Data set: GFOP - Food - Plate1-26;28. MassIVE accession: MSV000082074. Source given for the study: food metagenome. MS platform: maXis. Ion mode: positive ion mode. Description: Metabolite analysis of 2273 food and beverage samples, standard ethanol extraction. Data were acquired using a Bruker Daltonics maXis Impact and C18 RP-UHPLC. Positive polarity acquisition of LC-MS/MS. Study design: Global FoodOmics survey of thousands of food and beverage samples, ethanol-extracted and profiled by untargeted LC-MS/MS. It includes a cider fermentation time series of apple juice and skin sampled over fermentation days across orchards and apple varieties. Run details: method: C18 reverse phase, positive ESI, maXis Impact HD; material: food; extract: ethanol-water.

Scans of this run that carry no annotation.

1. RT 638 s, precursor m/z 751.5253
ProductMz,rel_int
86.0983,0.04
95.0825,0.04
124.9969,0.04
148.9974,0.73
167.0077,0.09
184.0729,1.00
185.0776,0.08
265.2505,0.05
313.2721,0.07
314.2805,0.04
339.3000,0.04
467.2514,0.04
469.2678,0.05
551.5093,0.03
576.4999,0.04
577.5214,0.30
578.5247,0.16
579.5230,0.04
601.5184,0.07
603.5305,0.15
604.5363,0.07
605.5445,0.05
623.5027,0.14
624.5018,0.06
625.5167,0.28
626.5180,0.15
653.5554,0.03
748.5032,0.13
748.5861,0.09
749.5092,0.15
749.5893,0.04
751.5245,0.46

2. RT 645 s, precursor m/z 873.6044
ProductMz,rel_int
117.0910,0.04
157.1052,0.02
157.1249,0.02
184.0716,0.17
186.1273,0.02
198.1495,0.02
233.1745,0.02
272.1030,0.03
282.2800,0.02
306.2805,0.02
308.3032,0.02
389.2436,0.02
447.3053,0.03
505.3357,0.02
563.3801,0.02
577.5228,0.02
621.4149,0.03
679.4506,0.02
737.4997,0.03
871.7020,0.02
873.6025,1.00

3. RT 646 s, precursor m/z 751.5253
ProductMz,rel_int
83.0835,0.03
109.0974,0.03
137.1326,0.03
148.9973,1.00
150.0020,0.03
167.0076,0.05
184.0730,0.55
185.0768,0.04
265.2566,0.05
313.2717,0.04
467.2520,0.07
471.2876,0.05
577.5206,0.26
578.4711,0.03
578.5333,0.09
579.5348,0.04
601.5146,0.03
603.5321,0.19
604.5355,0.12
623.4951,0.10
624.5070,0.04
625.5163,0.45
626.5184,0.19
627.5222,0.04
629.5612,0.04
748.5046,0.08
748.5905,0.06
749.5096,0.11
749.5872,0.07
751.5267,0.80

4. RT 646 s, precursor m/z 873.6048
ProductMz,rel_int
157.1048,0.03
175.1353,0.02
184.0733,0.16
186.1252,0.03
198.1502,0.02
233.1744,0.02
272.1027,0.03
447.2974,0.03
448.2935,0.01
505.3388,0.02
506.3479,0.02
563.3768,0.02
575.5056,0.01
621.4256,0.02
679.4694,0.02
737.4981,0.02
795.5328,0.02
871.1140,0.01
873.6005,1.00

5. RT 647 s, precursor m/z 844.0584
ProductMz,rel_int
87.0454,0.02
184.0710,0.04
200.1215,0.03
229.1425,0.01
359.2106,0.02
417.2484,0.02
475.2914,0.05
476.2929,0.01
533.3323,0.04
591.3682,0.03
603.5321,0.02
649.4079,0.03
707.4699,0.02
765.4875,0.02
766.5042,0.02
821.0472,0.02
823.5503,0.01
841.5749,0.04
844.0568,1.00

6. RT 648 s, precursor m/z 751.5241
ProductMz,rel_int
109.1020,0.04
148.9729,0.06
148.9972,0.89
167.0085,0.09
183.0411,0.07
184.0738,0.58
265.2523,0.04
313.2806,0.05
337.2707,0.03
339.2848,0.06
467.2509,0.16
468.2605,0.05
469.2724,0.05
471.2907,0.05
577.5233,0.30
578.5185,0.15
579.5307,0.06
601.5226,0.04
603.5315,0.31
604.5381,0.17
622.4889,0.05
623.5042,0.11
624.5042,0.06
625.5153,0.61
626.5234,0.31
627.5245,0.08
629.5516,0.04
653.5432,0.04
654.5489,0.03
748.4980,0.07
748.6011,0.06
749.5059,0.16
749.5834,0.06
751.5251,1.00

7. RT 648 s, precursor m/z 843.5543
ProductMz,rel_int
87.0453,0.02
117.0901,0.01
157.1244,0.01
184.0718,0.03
200.1220,0.01
203.1290,0.01
229.1464,0.02
258.1642,0.01
417.2497,0.03
475.2837,0.03
533.2894,0.01
533.3356,0.03
591.3676,0.02
603.5406,0.02
649.4188,0.02
707.4460,0.02
708.4547,0.01
766.4870,0.01
820.5433,0.02
821.5454,0.01
823.5353,0.02
824.5476,0.01
843.5551,1.00

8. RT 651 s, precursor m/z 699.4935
ProductMz,rel_int
81.0705,0.04
83.0854,0.04
95.0862,0.07
97.1038,0.04
109.1003,0.09
121.1013,0.04
123.1148,0.05
135.1174,0.04
137.1307,0.05
148.9982,0.23
155.0089,0.06
183.0412,0.13
239.2356,0.13
263.2379,0.07
265.2536,0.12
313.2725,0.13
337.2728,0.09
339.2863,0.07
443.2556,0.05
551.5045,0.11
552.5137,0.04
573.4889,0.14
574.4861,0.05
575.5022,0.70
576.5078,0.22
577.5189,1.00
578.5221,0.24
599.5000,0.10
600.5100,0.05
601.5201,0.15
602.5218,0.11
603.5337,0.19
604.5386,0.04
605.5453,0.05
697.4132,0.04
699.4973,0.30

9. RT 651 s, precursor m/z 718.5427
ProductMz,rel_int
109.1007,0.07
120.9734,0.06
123.1177,0.05
148.9990,0.19
239.2378,0.05
263.2349,0.05
265.2508,0.05
282.2788,0.14
283.2815,0.06
306.2792,0.63
307.2823,0.15
308.2938,0.35
310.3110,0.13
313.2713,0.07
314.2776,0.05
339.2995,0.07
437.1948,0.06
443.2504,0.07
575.5035,0.48
576.5064,0.26
577.5187,1.00
578.5217,0.26
589.5195,0.07
590.5380,0.06
595.4808,0.05
597.4911,0.25
601.5146,0.10
603.5400,0.09
623.5099,0.17
625.5139,0.06

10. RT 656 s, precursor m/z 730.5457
ProductMz,rel_int
95.0863,0.05
109.1008,0.04
123.1172,0.05
151.1496,0.03
161.1324,0.03
183.0417,0.13
184.0732,0.29
263.2364,0.05
267.2694,0.04
337.2743,0.06
341.3069,0.11
601.5179,0.08
602.5225,0.04
603.5358,1.00
604.5383,0.38
605.5371,0.09
727.4872,0.05
727.9696,0.03

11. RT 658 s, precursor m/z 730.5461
ProductMz,rel_int
95.0872,0.05
123.1164,0.05
148.9953,0.03
183.0412,0.09
184.0732,0.31
263.2362,0.07
267.2679,0.04
337.2775,0.04
341.3026,0.09
342.3098,0.04
601.5184,0.10
602.5186,0.03
603.5350,1.00
604.5392,0.39
605.5427,0.10
727.4763,0.04
727.5184,0.04

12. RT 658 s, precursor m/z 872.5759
ProductMz,rel_int
87.0434,0.02
99.0813,0.02
184.0725,0.08
200.1215,0.02
203.1259,0.02
229.1415,0.02
417.2458,0.03
475.2879,0.03
533.3290,0.02
591.3677,0.03
603.5242,0.01
649.4134,0.03
707.4420,0.02
765.5034,0.01
823.5443,0.02
849.5596,0.01
850.0698,0.02
870.0966,0.02
870.5891,0.02
872.5750,1.00

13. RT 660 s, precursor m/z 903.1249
ProductMz,rel_int
184.0741,0.03
186.1265,0.02
197.1178,0.02
282.2814,0.02
305.9753,0.02
389.2498,0.02
447.2953,0.03
505.3295,0.02
549.1246,0.02
563.3798,0.03
621.4214,0.02
679.4415,0.02
795.5414,0.01
853.5950,0.02
901.5978,0.07
903.1260,1.00

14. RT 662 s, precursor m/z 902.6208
ProductMz,rel_int
117.0917,0.02
157.1190,0.02
186.1182,0.02
282.2772,0.02
389.2534,0.02
447.3046,0.02
603.5305,0.03
621.4077,0.02
737.4999,0.03
738.5052,0.02
795.5431,0.02
902.6216,1.00

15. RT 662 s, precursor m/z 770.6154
ProductMz,rel_int
121.1011,0.04
184.0731,0.57
233.2285,0.05
245.2258,0.05
250.2488,0.09
262.2526,1.00
263.2558,0.16
280.2634,0.09
328.3245,0.03
560.5422,0.06
572.5400,0.26
573.5466,0.12
574.5551,0.07
590.5538,0.21
591.5507,0.07
603.5358,0.07
604.5430,0.04
631.5633,0.04
752.6108,0.09
753.6002,0.06

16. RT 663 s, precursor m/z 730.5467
ProductMz,rel_int
95.0846,0.03
123.1172,0.03
137.1316,0.03
183.0430,0.07
184.0735,0.21
263.2390,0.06
267.2638,0.05
337.2735,0.05
341.3030,0.08
601.5134,0.08
602.5202,0.03
603.5345,1.00
604.5390,0.35
605.5420,0.10
727.5067,0.17
728.0052,0.09
728.5142,0.05
729.0123,0.03

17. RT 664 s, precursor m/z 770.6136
ProductMz,rel_int
184.0733,0.92
195.0049,0.04
233.2268,0.05
250.2516,0.10
262.2529,1.00
263.2563,0.17
280.2620,0.09
306.2787,0.05
328.3192,0.05
337.2677,0.04
560.5479,0.06
572.5397,0.27
573.5422,0.13
574.5590,0.09
590.5500,0.21
591.5558,0.06
601.5199,0.04
603.5275,0.11
604.5325,0.04
631.5669,0.10
632.5685,0.05
752.6086,0.10
753.6107,0.05

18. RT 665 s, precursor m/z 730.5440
ProductMz,rel_int
148.9971,0.04
183.0423,0.09
184.0734,0.20
263.2378,0.04
267.2668,0.04
337.2747,0.06
341.3058,0.08
601.5203,0.08
602.5271,0.04
603.5354,1.00
604.5382,0.36
605.5425,0.11
727.5081,0.13
728.0101,0.11
728.5115,0.06

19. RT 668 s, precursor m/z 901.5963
ProductMz,rel_int
157.1222,0.01
200.1200,0.03
229.1445,0.01
415.2371,0.01
417.2581,0.02
475.2906,0.04
531.3104,0.01
533.3267,0.02
591.3766,0.02
649.4108,0.02
650.4213,0.01
707.4628,0.02
765.4926,0.03
766.5012,0.01
823.5386,0.02
824.5488,0.01
878.6002,0.02
879.0969,0.01
899.1138,0.02
899.6433,0.02
901.5968,1.00

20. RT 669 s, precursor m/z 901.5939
ProductMz,rel_int
157.1245,0.02
184.0730,0.02
200.1226,0.03
229.1393,0.02
287.1867,0.02
417.2407,0.02
418.2555,0.01
475.2952,0.02
476.2943,0.01
533.3226,0.02
591.3732,0.03
649.4066,0.02
650.4294,0.02
707.4572,0.02
708.4557,0.02
765.4976,0.01
823.5335,0.01
879.0920,0.01
879.6065,0.01
881.5710,0.02
899.1159,0.02
899.6308,0.03
901.5980,1.00

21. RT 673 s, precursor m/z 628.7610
ProductMz,rel_int
621.4192,0.05
625.0422,0.03
626.3043,0.04
628.7588,1.00

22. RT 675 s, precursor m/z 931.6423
ProductMz,rel_int
157.1170,0.03
184.0721,0.03
186.1234,0.03
417.2420,0.02
447.3032,0.02
563.3809,0.04
621.4147,0.03
929.6635,0.03
931.6363,1.00

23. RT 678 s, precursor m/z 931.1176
ProductMz,rel_int
87.0435,0.03
157.1221,0.02
184.0724,0.03
282.2791,0.01
417.2477,0.02
475.2875,0.03
533.3152,0.02
534.3322,0.02
591.3746,0.03
707.4615,0.02
737.5008,0.02
765.4996,0.03
823.5374,0.02
928.1539,0.02
928.6489,0.04
931.1200,1.00

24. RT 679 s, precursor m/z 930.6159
ProductMz,rel_int
87.0460,0.02
99.0828,0.02
157.1236,0.01
229.1416,0.02
258.1635,0.02
475.2890,0.03
533.3285,0.03
563.3908,0.01
591.3747,0.03
649.4153,0.03
707.4482,0.04
708.4631,0.02
765.5026,0.02
824.5322,0.02
881.6072,0.02
908.1258,0.02
908.6121,0.01
928.1773,0.02
928.6492,0.02
930.6187,1.00

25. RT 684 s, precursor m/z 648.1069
ProductMz,rel_int
647.4420,0.12
647.7598,0.13
648.1040,1.00
648.4410,0.94

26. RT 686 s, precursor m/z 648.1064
ProductMz,rel_int
337.0981,0.03
505.3356,0.04
563.3804,0.03
648.1071,1.00

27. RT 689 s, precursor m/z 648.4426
ProductMz,rel_int
351.2288,0.03
438.2878,0.02
447.2932,0.02
563.3823,0.02
621.4171,0.02
632.0933,0.02
648.4415,1.00

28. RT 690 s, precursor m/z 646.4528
ProductMz,rel_int
117.0908,0.93
438.2903,0.93
447.2904,0.76
505.3326,1.00
632.4077,0.93

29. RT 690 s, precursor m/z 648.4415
ProductMz,rel_int
117.0904,0.02
175.1392,0.02
313.1982,0.02
351.2254,0.02
371.2430,0.02
389.2529,0.03
447.2902,0.02
467.3217,0.02
632.4260,0.03
648.4407,1.00

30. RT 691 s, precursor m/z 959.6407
ProductMz,rel_int
157.1234,0.03
175.1342,0.03
200.1209,0.03
533.3285,0.04
563.3699,0.02
707.4555,0.03
766.4888,0.02
796.5555,0.02
823.5321,0.02
957.1615,0.05
957.6696,0.03
959.6401,1.00

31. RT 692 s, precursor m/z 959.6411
ProductMz,rel_int
87.0448,0.02
101.0979,0.02
117.0905,0.03
186.1242,0.03
475.2899,0.03
533.3237,0.02
649.4132,0.03
957.1441,0.03
959.6404,1.00

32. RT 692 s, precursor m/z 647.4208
ProductMz,rel_int
380.7471,0.09
447.3001,0.08
632.0772,0.13
647.4221,1.00

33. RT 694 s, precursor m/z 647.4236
ProductMz,rel_int
525.3447,0.10
632.4274,0.16
633.1158,0.11
647.4244,1.00

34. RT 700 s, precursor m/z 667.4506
ProductMz,rel_int
409.2671,0.03
651.4445,0.04
651.7737,0.04
667.4496,1.00

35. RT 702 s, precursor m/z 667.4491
ProductMz,rel_int
438.2843,0.03
563.3742,0.02
651.4231,0.03
652.1069,0.03
667.4494,1.00

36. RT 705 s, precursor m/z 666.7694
ProductMz,rel_int
87.0434,0.06
359.2029,0.07
409.2702,0.07
447.3020,0.06
496.3300,0.06
505.3370,0.07
510.3257,0.07
525.3519,0.09
632.0917,0.07
651.4327,0.14
651.7673,0.10
663.5022,0.08
666.7684,1.00

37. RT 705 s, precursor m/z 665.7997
ProductMz,rel_int
409.2671,0.61
467.3145,0.44
505.3430,0.36
651.4387,1.00
651.7729,0.60
662.4416,0.38
662.4801,0.36
663.4675,0.43

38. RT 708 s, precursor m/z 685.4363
ProductMz,rel_int
553.3390,0.01
685.4356,1.00

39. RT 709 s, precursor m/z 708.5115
ProductMz,rel_int
439.2043,0.06
495.2658,0.43
496.2685,0.23
497.2698,0.03
551.3281,0.75
552.3312,0.32
553.3381,0.05
607.3911,1.00
608.3945,0.48
609.3945,0.08
610.4102,0.03
663.4551,0.73
664.4575,0.42
665.4594,0.14

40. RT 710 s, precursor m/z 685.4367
ProductMz,rel_int
683.4338,0.01
685.4363,1.00
